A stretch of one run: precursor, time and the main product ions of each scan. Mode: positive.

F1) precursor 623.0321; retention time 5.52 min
<peaks>
289.943  6.1
291.938  4.0
318.299  6.1
329.957  5.2
331.955  12.2
333.949  4.6
351.959  8.9
353.957  4.5
373.965  6.0
393.971  23.6
395.964  5.2
413.974  15.8
415.972  13.6
455.987  19.2
457.984  5.2
475.993  25.3
477.988  36.9
478.989  4.7
540.006  100.0
541.008  11.3
558.015  35.7
623.032  97.0
</peaks>

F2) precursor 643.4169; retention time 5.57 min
<peaks>
279.233  2.2
331.139  3.6
331.187  97.4
332.192  30.1
333.203  15.4
334.202  3.0
335.218  100.0
336.222  18.2
337.231  2.5
</peaks>

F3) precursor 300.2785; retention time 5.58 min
<peaks>
107.055  6.9
109.103  5.6
121.069  7.5
121.104  5.6
123.121  8.8
135.087  9.9
140.146  100.0
160.122  7.7
171.083  6.7
171.128  6.7
202.061  7.8
209.152  31.3
228.124  5.7
228.973  5.7
235.167  52.5
264.235  5.7
275.191  14.8
282.276  6.9
282.322  17.5
283.266  9.8
295.111  6.2
298.311  24.4
</peaks>

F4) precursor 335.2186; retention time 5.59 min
<peaks>
101.031  3.6
123.122  2.7
133.106  4.8
145.108  2.7
154.092  2.8
159.076  2.5
159.123  2.4
163.116  2.4
165.138  2.4
175.115  3.0
182.119  2.9
195.100  8.0
202.100  3.1
216.121  2.8
243.088  2.4
249.107  2.4
276.164  3.0
285.181  2.5
295.354  3.1
322.183  3.1
333.200  14.0
335.218  100.0
</peaks>

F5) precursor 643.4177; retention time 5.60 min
<peaks>
277.217  2.1
331.188  100.0
332.192  23.0
333.201  13.8
334.199  2.6
335.219  31.4
336.224  2.7
</peaks>

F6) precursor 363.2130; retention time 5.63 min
<peaks>
107.054  5.4
121.106  6.2
133.069  5.2
149.104  6.0
153.044  5.3
157.108  6.2
160.084  6.4
161.082  5.8
167.107  5.7
176.079  6.0
179.058  5.4
187.053  8.9
189.103  7.4
204.081  6.4
217.096  18.9
218.101  14.1
227.039  5.7
245.096  8.9
246.105  10.9
249.110  9.8
355.087  5.9
363.212  100.0
</peaks>

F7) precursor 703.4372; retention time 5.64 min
<peaks>
331.184  2.7
333.201  17.7
334.204  2.8
363.214  100.0
364.216  16.9
365.226  3.1
393.224  5.2
393.263  4.2
539.310  2.1
701.374  11.8
</peaks>

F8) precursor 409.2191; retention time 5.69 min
<peaks>
123.036  8.5
133.104  5.8
141.101  7.2
145.050  6.8
149.097  6.9
151.150  5.5
173.010  5.8
201.088  9.2
210.110  6.0
215.107  7.4
235.090  5.8
242.125  6.0
243.097  5.6
247.096  6.4
251.090  100.0
278.185  6.4
293.170  5.7
311.092  6.4
337.221  6.0
392.256  17.7
393.254  7.5
407.177  13.2
</peaks>

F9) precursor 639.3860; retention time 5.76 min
<peaks>
331.188  100.0
332.191  19.9
333.202  15.6
334.209  2.2
</peaks>

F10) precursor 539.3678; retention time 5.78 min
<peaks>
130.089  6.6
142.126  11.8
154.160  36.8
166.126  12.7
208.170  54.7
210.186  12.5
222.187  28.2
268.183  9.4
269.192  6.4
293.257  23.6
294.264  7.3
295.271  11.9
313.247  6.8
321.251  7.6
324.212  5.3
339.260  17.7
367.258  100.0
368.260  22.3
369.270  5.4
380.274  6.8
536.611  6.4
537.295  5.4
</peaks>

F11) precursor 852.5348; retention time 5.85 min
<peaks>
104.112  56.6
146.988  6.4
233.128  5.7
281.134  5.6
286.138  6.1
296.195  16.3
299.170  5.6
300.146  7.5
337.274  8.1
355.192  5.9
382.244  5.3
397.243  6.2
413.238  8.1
465.188  26.3
466.190  10.1
483.185  5.2
483.246  93.7
484.253  25.5
542.322  100.0
543.320  28.2
612.404  7.2
697.390  7.5
</peaks>

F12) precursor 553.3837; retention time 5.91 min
<peaks>
132.104  9.1
154.122  3.1
166.124  6.5
168.177  30.5
169.180  4.5
182.155  4.6
194.120  9.1
222.187  39.9
223.191  6.9
224.202  16.8
268.190  7.1
307.273  14.4
309.292  7.8
325.218  6.1
326.212  3.1
327.263  4.1
335.273  3.5
353.279  8.6
354.284  3.3
381.273  100.0
382.277  22.9
394.299  4.3
</peaks>

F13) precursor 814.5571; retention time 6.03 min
<peaks>
104.112  32.1
146.984  4.8
184.072  2.6
313.275  3.7
459.246  91.9
460.250  19.3
461.253  3.7
518.320  100.0
519.322  24.5
520.331  4.2
</peaks>

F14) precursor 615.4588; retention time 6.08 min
<peaks>
301.213  14.9
319.223  100.0
320.227  21.5
321.231  2.4
</peaks>

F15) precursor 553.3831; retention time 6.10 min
<peaks>
101.078  7.6
112.113  5.9
129.076  5.8
138.136  5.9
142.127  6.7
168.138  6.9
168.178  25.4
184.076  10.2
194.119  9.9
209.133  6.0
222.187  38.7
224.200  16.1
268.192  12.1
270.144  21.6
271.135  6.0
306.217  6.0
307.275  6.8
309.290  15.0
311.195  7.6
381.274  100.0
382.273  31.3
383.275  5.5
</peaks>

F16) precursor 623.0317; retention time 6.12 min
<peaks>
192.067  11.4
211.144  11.0
289.943  9.0
315.190  5.1
324.227  11.5
331.954  10.8
351.959  8.6
353.954  5.0
373.964  5.1
393.970  22.4
395.967  4.3
413.975  14.7
415.971  13.3
455.987  21.4
457.984  8.4
475.991  21.2
477.987  39.0
540.005  100.0
541.007  11.8
558.016  33.0
559.018  5.8
623.031  88.8
</peaks>

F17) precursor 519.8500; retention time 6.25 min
<peaks>
118.127  18.3
129.106  13.7
184.171  22.6
212.165  77.8
213.169  11.2
214.120  10.0
257.125  13.3
269.186  100.0
270.189  17.1
271.140  14.8
271.176  13.8
299.171  33.5
328.197  12.4
340.258  25.4
356.192  26.1
367.233  10.8
368.253  48.8
369.256  9.3
384.224  10.8
441.281  11.6
453.307  16.0
469.275  9.6
</peaks>

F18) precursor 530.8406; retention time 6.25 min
<peaks>
118.126  45.0
129.106  7.9
143.123  6.5
184.171  44.7
185.173  6.1
212.166  96.2
213.168  13.1
231.207  13.5
242.150  5.2
269.186  100.0
270.191  19.8
299.171  4.5
310.211  9.5
322.250  4.2
340.259  21.5
341.263  8.0
356.193  4.3
368.254  46.0
369.256  9.1
453.303  10.1
463.263  7.8
521.830  6.0
</peaks>

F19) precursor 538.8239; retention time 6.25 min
<peaks>
289.155  5.1
303.153  1.7
312.670  2.2
338.687  6.8
352.194  3.2
355.200  3.3
361.198  2.7
381.217  4.1
381.713  1.6
401.735  1.9
404.730  1.8
457.252  1.9
458.248  1.6
466.261  2.9
467.259  2.1
520.816  4.4
521.317  3.6
529.818  27.4
530.321  16.6
530.822  3.5
536.613  3.3
538.823  100.0
</peaks>

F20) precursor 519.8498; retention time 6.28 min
<peaks>
118.127  13.5
129.107  12.2
184.073  41.1
184.170  23.7
212.166  94.3
213.167  9.3
257.125  15.6
269.186  100.0
270.189  16.6
270.218  10.2
271.140  10.8
271.176  21.4
299.171  31.1
328.196  9.3
340.259  18.0
356.191  25.4
367.231  9.0
368.253  33.8
369.258  10.2
384.221  11.9
441.277  13.0
453.304  14.6
</peaks>

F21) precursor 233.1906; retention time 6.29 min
<peaks>
107.054  100.0
108.057  7.5
121.069  10.6
135.084  31.2
136.088  2.9
149.098  5.1
163.114  9.5
</peaks>

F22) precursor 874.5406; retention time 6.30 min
<peaks>
184.075  13.7
296.198  21.2
300.155  35.2
381.249  28.9
413.238  64.0
414.241  13.0
498.293  35.8
509.307  17.7
512.308  100.0
513.311  32.6
523.323  25.7
608.374  35.4
612.408  76.3
613.410  22.5
625.367  13.7
626.426  14.2
711.403  16.1
725.420  38.6
726.427  14.5
824.487  13.6
839.539  28.8
840.540  12.6
</peaks>

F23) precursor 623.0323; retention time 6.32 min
<peaks>
211.144  8.8
215.176  4.0
269.937  4.0
289.941  6.0
291.939  4.8
324.228  8.6
329.955  5.0
331.952  10.9
351.959  8.3
353.955  5.7
393.969  20.5
413.976  14.1
415.974  14.4
455.986  19.0
457.983  6.2
475.993  22.6
477.989  38.5
478.985  5.1
540.006  98.3
541.009  13.0
558.017  31.6
623.031  100.0
</peaks>

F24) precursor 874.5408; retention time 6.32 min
<peaks>
184.075  55.6
286.138  19.3
296.197  28.9
300.155  19.2
381.250  43.8
399.222  48.2
412.254  18.7
413.237  40.8
440.250  31.7
498.294  100.0
499.292  27.5
512.306  34.7
523.324  22.0
608.372  33.3
612.411  49.8
613.411  25.8
626.346  18.2
626.422  25.4
634.386  33.0
711.405  35.4
725.423  32.1
839.533  26.9
</peaks>

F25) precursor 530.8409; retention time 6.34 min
<peaks>
118.128  47.3
129.107  19.4
184.170  48.2
198.185  40.1
199.188  21.5
212.165  99.0
213.170  16.5
226.179  50.7
227.185  34.4
231.206  21.6
269.186  100.0
270.215  23.3
271.141  19.8
271.181  21.2
283.201  79.4
284.202  46.6
299.171  40.9
340.261  18.1
356.189  30.2
368.254  36.8
382.269  24.2
383.270  29.4
</peaks>

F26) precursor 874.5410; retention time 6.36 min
<peaks>
282.143  9.0
296.196  20.0
300.156  27.5
381.249  29.5
412.254  17.7
413.238  45.0
414.243  12.0
498.291  100.0
499.294  26.3
509.307  12.1
523.324  16.7
608.378  26.6
609.378  10.1
612.408  63.1
613.410  23.4
626.352  10.9
725.420  66.1
726.425  26.3
736.438  13.0
824.486  16.3
839.535  31.6
840.538  14.7
</peaks>

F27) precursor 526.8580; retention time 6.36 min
<peaks>
118.127  19.2
198.187  52.9
200.104  11.1
214.120  10.6
226.181  90.9
227.185  16.5
242.148  11.5
257.124  16.9
271.140  12.7
271.176  15.4
283.201  100.0
284.206  15.5
299.171  34.2
328.197  14.5
354.277  15.8
356.192  36.5
370.207  9.7
382.268  30.3
383.272  9.4
441.280  11.5
467.324  16.4
469.277  13.1
</peaks>

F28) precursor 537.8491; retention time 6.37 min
<peaks>
118.125  40.7
123.117  5.9
129.109  5.1
184.055  7.0
198.187  66.8
199.189  7.1
213.129  5.8
226.181  100.0
227.187  10.0
231.210  6.5
283.202  68.5
284.207  16.9
299.166  6.5
336.266  4.9
349.200  7.3
351.207  4.9
354.276  7.8
367.261  5.0
382.269  37.5
383.274  6.6
467.328  5.8
468.331  6.2
</peaks>

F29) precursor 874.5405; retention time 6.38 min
<peaks>
184.075  21.6
282.147  13.0
296.196  22.8
300.155  36.1
381.249  39.3
412.251  18.2
413.242  62.6
498.294  100.0
499.292  27.0
509.309  25.0
512.305  12.5
523.328  16.1
608.380  26.3
612.407  52.8
613.411  19.5
626.353  18.7
626.424  14.9
725.421  62.2
726.425  16.9
824.496  17.9
839.537  31.5
840.542  16.0
</peaks>

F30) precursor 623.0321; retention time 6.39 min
<peaks>
183.151  4.5
211.146  16.4
215.177  6.8
289.944  5.0
324.228  16.6
331.954  8.9
333.949  4.3
351.960  7.9
393.970  20.2
395.965  4.5
409.280  7.2
413.975  11.1
415.972  10.8
455.987  16.7
457.983  5.5
475.993  22.0
477.989  36.9
478.986  6.0
540.007  100.0
541.005  12.2
558.015  30.4
623.032  94.0
</peaks>

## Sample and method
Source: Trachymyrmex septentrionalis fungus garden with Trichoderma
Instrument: impact
Run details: extract: dichloromethane-methanol 2:1; material: fungus garden
Study: Trachymyrmex septentrionalis fungus garden colonized with Trichoderma sp JKS1879 JKS1921 and JKS1884
Keywords: Fungus garden, Trichoderma
